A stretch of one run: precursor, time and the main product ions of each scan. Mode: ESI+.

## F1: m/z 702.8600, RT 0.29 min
"Peak m/z","rel_int"
"90.9767","46"
"158.9642","53"
"169.9859","5"
"226.9518","100"
"294.9378","2"
"334.0299","2"
"362.9272","12"
"524.1948","2"

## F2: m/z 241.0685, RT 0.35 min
"Peak m/z","rel_int"
"55.8929","32"
"70.0656","45"
"84.0445","47"
"84.0809","100"
"110.0715","46"
"129.1024","77"
"134.0456","37"
"181.0468","81"
"207.1348","40"
"241.0681","98"

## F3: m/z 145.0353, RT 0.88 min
"Peak m/z","rel_int"
"84.9600","11"
"97.0075","8"
"102.9702","2"
"104.0088","2"
"118.0651","13"
"121.9663","7"
"122.0193","100"

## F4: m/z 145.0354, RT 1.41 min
"Peak m/z","rel_int"
"62.9295","2"
"84.9598","10"
"97.0075","7"
"121.9666","9"
"122.0193","100"

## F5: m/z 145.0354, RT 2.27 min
"Peak m/z","rel_int"
"62.9294","3"
"84.9598","9"
"97.0079","8"
"104.0088","3"
"121.9661","15"
"122.0192","100"
"128.0498","5"

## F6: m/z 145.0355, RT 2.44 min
"Peak m/z","rel_int"
"62.9295","4"
"84.9599","9"
"97.0077","8"
"104.0087","3"
"121.9661","14"
"122.0192","100"
"128.0492","3"

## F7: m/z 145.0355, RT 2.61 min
"Peak m/z","rel_int"
"62.9298","3"
"84.9598","7"
"97.0076","8"
"104.0089","3"
"121.9662","18"
"122.0192","100"

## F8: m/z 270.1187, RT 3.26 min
"Peak m/z","rel_int"
"57.9074","2"
"84.8864","2"
"86.9930","11"
"95.8686","2"
"115.9178","2"
"184.0093","13"
"199.0325","3"
"200.0406","39"
"222.8625","2"
"270.1185","100"

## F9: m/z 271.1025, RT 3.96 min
"Peak m/z","rel_int"
"87.9770","37"
"91.0549","2"
"113.1339","2"
"116.1219","2"
"157.0606","2"
"158.0646","3"
"159.0659","12"
"229.1452","3"
"271.1027","100"

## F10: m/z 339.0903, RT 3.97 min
"Peak m/z","rel_int"
"87.9770","10"
"90.9766","100"
"152.9643","2"
"271.1025","51"
"272.1057","3"
"293.0844","9"
"311.0946","9"

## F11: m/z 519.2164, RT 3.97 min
"Peak m/z","rel_int"
"62.9822","9"
"87.9771","67"
"152.9648","18"
"271.1024","70"
"272.1065","3"
"293.0843","92"
"294.0876","6"
"311.0948","100"
"312.0989","6"

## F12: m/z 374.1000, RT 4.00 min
"Peak m/z","rel_int"
"64.9777","3"
"72.9181","2"
"135.9292","3"
"281.0057","4"
"333.0743","31"
"351.0838","100"
"352.0902","4"
"369.0940","11"
"374.0989","4"

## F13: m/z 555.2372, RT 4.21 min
"Peak m/z","rel_int"
"62.9821","32"
"87.9770","9"
"102.9742","9"
"105.0035","100"
"127.9694","29"
"144.9963","3"
"187.0177","27"
"202.1173","2"
"243.0947","4"
"246.1074","4"
"285.1166","7"
"286.0997","40"
"287.1028","2"
"289.1132","16"
"311.0947","77"
"312.0987","5"
"329.1048","14"

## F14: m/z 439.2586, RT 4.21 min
"Peak m/z","rel_int"
"71.0858","3"
"214.1113","15"
"232.1220","95"
"233.1264","4"
"250.1324","42"
"251.1355","2"
"257.1165","6"
"275.1276","39"
"293.1380","8"
"353.2466","14"
"371.2582","100"
"372.2607","12"
"389.2686","26"
"390.2706","3"
"396.2527","3"
"414.2656","5"
"439.2605","4"

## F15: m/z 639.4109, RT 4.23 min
"Peak m/z","rel_int"
"214.1109","9"
"232.1221","50"
"250.1325","17"
"257.1170","6"
"275.1273","32"
"276.1317","2"
"293.1374","5"
"353.2466","17"
"371.2581","100"
"372.2610","12"
"389.2689","23"
"396.2535","9"
"414.2663","10"
"439.2581","24"
"457.2701","4"

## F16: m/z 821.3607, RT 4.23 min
"Peak m/z","rel_int"
"62.9820","17"
"87.9770","5"
"105.0035","100"
"127.9696","10"
"187.0175","7"
"246.1080","6"
"286.0993","59"
"289.1131","20"
"311.0950","28"
"350.1051","11"
"351.0866","49"
"368.1136","19"
"376.0814","5"
"393.1104","43"
"491.2098","24"
"534.2158","9"
"652.7894","5"
"664.5883","6"

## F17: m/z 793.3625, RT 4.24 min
"Peak m/z","rel_int"
"92.9255","3"
"92.9625","2"
"105.0045","3"
"126.0920","2"
"147.8531","2"
"175.0587","2"
"181.0008","100"
"193.2206","3"
"199.0112","87"
"217.0232","3"
"252.9798","2"
"321.1209","43"
"339.1311","12"
"340.1390","3"
"461.2415","4"
"515.9367","3"
"574.9094","3"

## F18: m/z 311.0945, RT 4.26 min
"Peak m/z","rel_int"
"55.0786","5"
"62.9821","100"
"69.0704","8"
"87.9769","10"
"102.9737","7"
"127.9697","31"
"158.9948","7"
"201.0869","8"
"243.0938","8"
"271.2827","7"
"275.2005","9"
"286.1003","33"

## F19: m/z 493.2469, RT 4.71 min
"Peak m/z","rel_int"
"299.3488","6"
"429.2294","13"
"447.2417","44"
"465.2531","100"

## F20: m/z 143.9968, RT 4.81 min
"Peak m/z","rel_int"
"60.9583","4"
"62.9294","10"
"78.9971","2"
"84.9597","38"
"97.0076","15"
"102.9703","8"
"103.9556","6"
"104.0087","2"
"120.0235","33"
"120.9805","2"
"121.9661","56"
"122.0192","100"

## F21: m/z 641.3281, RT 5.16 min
"Peak m/z","rel_int"
"58.0472","5"
"64.9280","6"
"69.0445","6"
"76.8815","6"
"96.0309","7"
"114.9256","7"
"212.0659","33"
"224.0659","100"
"315.1663","9"
"337.1500","47"
"513.1660","7"
"607.3369","7"

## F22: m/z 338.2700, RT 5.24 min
"Peak m/z","rel_int"
"110.8801","6"
"148.8167","6"
"159.1168","8"
"338.2653","100"

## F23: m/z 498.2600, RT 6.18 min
"Peak m/z","rel_int"
"88.0400","6"
"123.0939","6"
"124.9377","13"
"167.9793","52"
"184.0737","45"
"241.7964","6"
"276.7028","6"
"349.7603","9"
"437.2041","100"
"498.2566","43"

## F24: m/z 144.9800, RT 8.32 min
"Peak m/z","rel_int"
"62.9294","19"
"103.9555","12"
"121.9661","100"
"144.9820","3"

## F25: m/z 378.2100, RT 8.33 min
"Peak m/z","rel_int"
"190.9739","5"
"319.8114","7"
"328.8237","6"
"333.1517","8"
"335.1669","53"
"337.1822","100"
"338.1856","6"
"355.1938","97"
"356.1928","8"

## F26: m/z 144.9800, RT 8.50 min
"Peak m/z","rel_int"
"62.9294","21"
"103.9555","13"
"121.9661","100"
"144.9821","3"

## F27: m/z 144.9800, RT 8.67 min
"Peak m/z","rel_int"
"62.9294","20"
"103.9555","12"
"121.9661","100"
"144.9821","4"

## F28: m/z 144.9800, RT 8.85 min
"Peak m/z","rel_int"
"62.9294","20"
"103.9555","12"
"121.9661","100"
"144.9821","3"

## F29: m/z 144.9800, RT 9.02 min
"Peak m/z","rel_int"
"62.9294","20"
"103.9555","12"
"121.9661","100"
"144.9821","3"

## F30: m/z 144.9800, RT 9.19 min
"Peak m/z","rel_int"
"62.9295","20"
"103.9555","14"
"121.9661","100"
"144.9822","3"

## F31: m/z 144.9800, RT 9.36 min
"Peak m/z","rel_int"
"62.9294","19"
"103.9556","12"
"121.9661","100"
"144.9821","3"

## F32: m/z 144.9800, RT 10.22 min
"Peak m/z","rel_int"
"62.9295","16"
"103.9554","11"
"121.9661","100"
"144.9820","3"

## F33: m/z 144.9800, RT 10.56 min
"Peak m/z","rel_int"
"62.9295","19"
"103.9555","11"
"121.9661","100"
"144.9827","3"

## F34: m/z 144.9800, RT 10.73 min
"Peak m/z","rel_int"
"62.9294","18"
"103.9555","13"
"121.9661","100"
"144.9820","3"

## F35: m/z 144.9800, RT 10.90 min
"Peak m/z","rel_int"
"62.9295","18"
"103.9555","12"
"121.9661","100"
"144.9822","4"

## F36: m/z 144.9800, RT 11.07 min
"Peak m/z","rel_int"
"62.9295","20"
"103.9556","12"
"121.9661","100"
"144.9821","3"

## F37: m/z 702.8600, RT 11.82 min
"Peak m/z","rel_int"
"90.9766","49"
"91.9126","2"
"158.9640","61"
"226.9515","100"
"294.9375","2"
"362.9260","12"

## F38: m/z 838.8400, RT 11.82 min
"Peak m/z","rel_int"
"90.9766","36"
"91.9370","2"
"140.8713","2"
"158.9640","56"
"226.9515","100"
"362.9266","11"
"430.9146","3"
"433.0065","2"
"548.0907","2"
"643.5173","2"
"694.9369","3"

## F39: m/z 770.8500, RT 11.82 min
"Peak m/z","rel_int"
"90.9766","66"
"91.9105","3"
"133.8675","3"
"156.1077","3"
"158.9641","80"
"226.9513","100"
"259.9141","4"
"330.0694","3"
"362.9267","18"
"409.8272","3"
"476.9744","3"
"496.4319","4"
"662.6890","4"

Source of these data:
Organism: Rattus
Instrument: Q Exactive
Study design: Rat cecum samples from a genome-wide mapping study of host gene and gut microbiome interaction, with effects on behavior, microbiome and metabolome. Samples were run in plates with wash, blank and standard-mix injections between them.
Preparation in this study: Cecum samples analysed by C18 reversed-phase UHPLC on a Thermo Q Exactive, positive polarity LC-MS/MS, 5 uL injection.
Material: cecum
Method: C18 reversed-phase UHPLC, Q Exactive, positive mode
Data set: SEED - Rat Cecum
